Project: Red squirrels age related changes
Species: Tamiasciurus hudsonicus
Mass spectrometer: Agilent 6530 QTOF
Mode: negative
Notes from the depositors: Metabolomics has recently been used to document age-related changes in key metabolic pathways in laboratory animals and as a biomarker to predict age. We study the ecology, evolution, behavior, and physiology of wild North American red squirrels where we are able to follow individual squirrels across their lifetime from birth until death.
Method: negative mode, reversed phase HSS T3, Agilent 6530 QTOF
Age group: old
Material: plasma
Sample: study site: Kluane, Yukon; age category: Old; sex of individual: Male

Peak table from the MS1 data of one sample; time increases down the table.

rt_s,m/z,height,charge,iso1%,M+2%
1033,628.350,1.4e3,-,-,-
1033,397.221,1.3e3,-,-,-
1034,301.202,2.6e3,1,19,-
1034,215.164,3.4e3,-,-,-
1035,514.283,5.9e3,-,-,-
1037,515.286,2.0e3,-,-,-
1037,506.253,1.3e3,1,29,-
1038,512.269,7.8e3,1,34,-
1040,207.932,1.4e3,-,-,-
1040,498.289,1.4e3,-,-,-
1040,146.937,1.3e3,-,-,-
1041,514.273,2.8e3,1,34,-
1041,347.187,2.2e3,1,22,24
1041,279.867,1.3e3,-,-,-
1041,594.305,3.6e3,1,38,-
1041,327.217,1.8e3,1,30,-
1042,213.150,2.5e3,-,-,-
1042,255.079,2.2e3,-,-,-
1043,175.022,1.9e3,-,-,-
1045,330.235,1.8e3,-,-,-
1046,360.174,1.6e3,-,-,-
1047,359.171,5.8e3,-,-,-
1047,677.354,2.7e3,1,34,17
1047,515.219,2.1e3,-,-,-
1048,420.251,1.5e3,-,-,-
1049,594.305,3.7e3,-,-,-
1049,523.256,1.4e3,-,-,-
1050,247.085,1.5e3,-,-,-
1050,255.121,4.2e3,1,20,-
1050,245.091,2.5e3,-,-,-
1050,134.891,1.8e3,-,-,-
1050,413.217,1.3e3,-,-,-
1052,134.864,1.6e3,-,-,-
1053,595.308,1.4e3,-,-,-
1053,333.205,1.7e3,-,-,-
1055,361.165,1.5e3,-,-,-
1055,211.134,1.4e3,-,-,-
1055,329.154,1.3e3,-,-,-
1057,388.270,3.6e3,1,27,-
1058,287.222,3.4e3,-,-,-
1058,134.891,1.4e3,-,-,-
1059,264.983,1.9e3,1,23,72
1060,287.612,1.4e3,-,-,-
1061,541.338,2.1e3,-,-,-
1062,146.937,1.3e3,-,-,-
1062,594.305,3.0e3,1,33,-
1063,201.149,1.8e3,-,-,-
1063,221.946,2.7e3,-,-,-
1064,495.259,1.7e3,-,-,-
1065,134.864,1.5e3,-,-,-
1066,512.268,1.7e3,1,40,-
1066,309.171,3.7e3,1,20,-
1066,596.320,1.6e3,1,32,-
1067,249.149,1.3e3,-,-,-
1069,134.892,2.0e3,-,-,-
1070,498.290,2.9e3,-,-,-
1070,351.216,1.5e3,1,31,-
1070,293.176,4.8e3,1,22,-
1071,634.299,1.5e3,-,-,-
1071,514.284,1.9e3,-,-,-
1072,491.303,2.7e3,1,33,-
1072,333.208,1.6e3,1,28,-
1074,329.233,1.9e3,1,20,-
1074,248.961,1.6e3,-,-,-
1074,329.235,1.8e3,-,-,-
1075,102.956,2.2e3,-,-,-
1075,242.945,2.1e3,-,-,-
1076,110.976,1.6e3,-,-,-
1076,584.276,3.8e3,1,29,43
1076,662.292,1.9e3,1,37,-
1076,559.221,1.8e3,1,33,-
1078,134.892,2.0e3,-,-,-
1078,403.248,1.8e3,1,35,-
1078,134.864,1.6e3,-,-,-
1079,349.202,1.6e3,1,21,-
1080,627.373,2.2e3,1,41,-
1081,551.323,8.2e3,1,35,9
1082,506.252,2.0e3,1,38,-
1082,531.308,4.0e3,1,43,42
1082,253.144,1.6e3,-,-,-
1084,207.933,1.3e3,-,-,-
1085,662.292,1.7e3,1,35,-
1085,584.277,3.4e3,1,31,48
1086,248.961,1.4e3,-,-,-
1086,265.144,1.3e3,-,-,-
1087,525.343,2.5e3,1,31,-
1087,242.946,1.7e3,-,-,-
1087,215.165,1.7e3,-,-,-
1088,243.160,6.4e3,1,17,-
1088,564.335,1.7e3,-,-,-
1088,259.191,2.4e3,-,-,-
1089,327.215,1.6e3,-,-,-
1089,257.175,1.7e3,-,-,-
1090,596.320,8.0e3,1,33,-
1090,586.290,1.9e3,1,44,40
1090,329.233,1.4e3,1,32,-
1090,506.252,1.4e3,-,-,-
1092,146.939,1.3e3,-,-,-
1092,201.149,1.8e3,-,-,-
1092,247.080,1.4e3,-,-,-
1094,508.269,1.3e3,-,-,-
1096,331.191,2.7e3,1,22,-
1097,335.219,1.3e3,-,-,-
1097,339.102,4.7e3,1,35,-
1098,213.149,4.8e3,1,17,-
1098,333.206,3.9e3,-,-,-
1098,286.130,1.6e3,-,-,-
1098,566.277,1.6e3,-,-,-
1098,255.160,1.7e3,-,-,-
1100,335.222,2.4e3,1,19,-
1101,471.242,2.6e3,1,30,-
1101,381.228,1.5e3,-,-,-
1101,671.292,1.3e3,-,-,-
1102,541.338,5.6e3,1,39,9
1102,531.309,2.4e3,-,-,-
1103,325.200,1.6e3,1,24,-
1105,164.926,2.5e3,-,-,-
1105,134.864,1.5e3,-,-,-
1106,289.122,2.3e3,-,-,-
1107,287.612,1.6e3,-,-,-
1108,207.836,5.2e3,-,-,-
1108,271.835,2.1e3,-,-,-
1108,407.280,2.1e3,-,-,-
1109,205.839,5.7e3,-,-,-
1109,209.834,1.8e3,-,-,-
1109,233.862,2.2e3,-,-,-
1109,279.867,1.6e3,-,-,-
1110,594.305,3.9e3,-,-,-
1110,187.874,1.6e3,-,-,-
1110,281.863,1.4e3,-,-,-
1110,134.889,1.9e3,-,-,-
1110,127.870,1.3e3,-,-,-
1111,203.885,1.9e3,-,-,-
1111,125.873,1.5e3,-,-,-
1111,345.192,3.7e3,1,21,-
1111,574.242,3.4e3,-,-,-
1111,627.375,3.2e3,1,38,-
1111,361.188,1.3e3,-,-,-
1112,573.246,2.4e3,-,-,-
1112,213.149,2.6e3,-,-,-
1112,491.197,2.2e3,1,28,-
1112,201.889,2.2e3,-,-,-
1112,481.166,1.4e3,-,-,-
1113,650.260,4.4e3,1,40,17
1113,317.964,2.4e3,1,13,78
1113,561.233,2.0e3,1,34,-
1113,572.243,7.8e3,-,-,-
1113,333.207,3.8e3,1,27,-
1113,614.210,1.7e3,-,-,-
1113,164.836,1.6e3,-,-,-
1113,718.247,1.4e3,-,-,-
1114,402.287,1.8e3,-,-,-
1114,257.819,3.8e3,1,11,-
1114,644.243,3.1e3,1,53,-
1114,197.808,2.0e3,-,-,-
1115,473.181,2.1e3,1,28,-
1115,640.231,1.9e3,-,-,-
1115,503.190,5.0e3,1,30,9
1115,459.203,3.6e3,1,28,-
1115,972.476,3.2e3,1,50,31
1115,241.145,2.1e3,1,24,-
1115,871.413,1.9e3,1,49,-
1115,493.165,1.7e3,1,33,44
1115,195.815,1.6e3,-,-,-
1115,170.870,1.3e3,-,-,-
1116,471.183,5.0e3,-,-,-
1116,259.816,1.5e3,-,-,-
1116,447.135,1.3e3,-,-,-
1116,449.174,1.8e3,1,37,29
1116,229.178,1.4e3,-,-,-
1117,594.305,3.6e3,1,34,12
1117,221.843,1.7e3,-,-,-
1117,255.822,3.7e3,-,-,-
1117,217.865,2.1e3,-,-,-
1118,219.847,2.3e3,-,-,-
1118,287.615,1.5e3,-,-,-
1118,349.201,1.3e3,-,-,-
1118,215.869,2.8e3,-,-,-
1119,267.849,1.5e3,-,-,-
1119,501.320,2.0e3,1,40,25
1119,265.852,1.8e3,-,-,-
1119,235.858,1.6e3,-,-,-
1120,269.839,2.2e3,-,-,-
1120,303.218,1.9e3,1,21,-
1121,279.867,2.0e3,-,-,-
1121,343.248,1.3e3,1,38,-
1126,333.192,5.7e3,1,19,-
1126,321.077,4.0e3,1,18,-
1126,468.274,1.3e3,-,-,-
1126,541.338,5.3e3,1,33,7
1126,531.308,2.1e3,1,37,37
1128,498.288,2.3e3,1,39,-
1130,389.166,1.4e3,-,-,-
1130,327.218,3.2e3,-,-,-
1130,217.867,1.3e3,-,-,-
1131,239.165,1.4e3,-,-,-
1131,343.249,4.1e3,1,24,-
1132,265.852,1.5e3,-,-,-
1132,475.285,3.5e3,1,26,-
1132,333.207,2.5e3,1,30,-
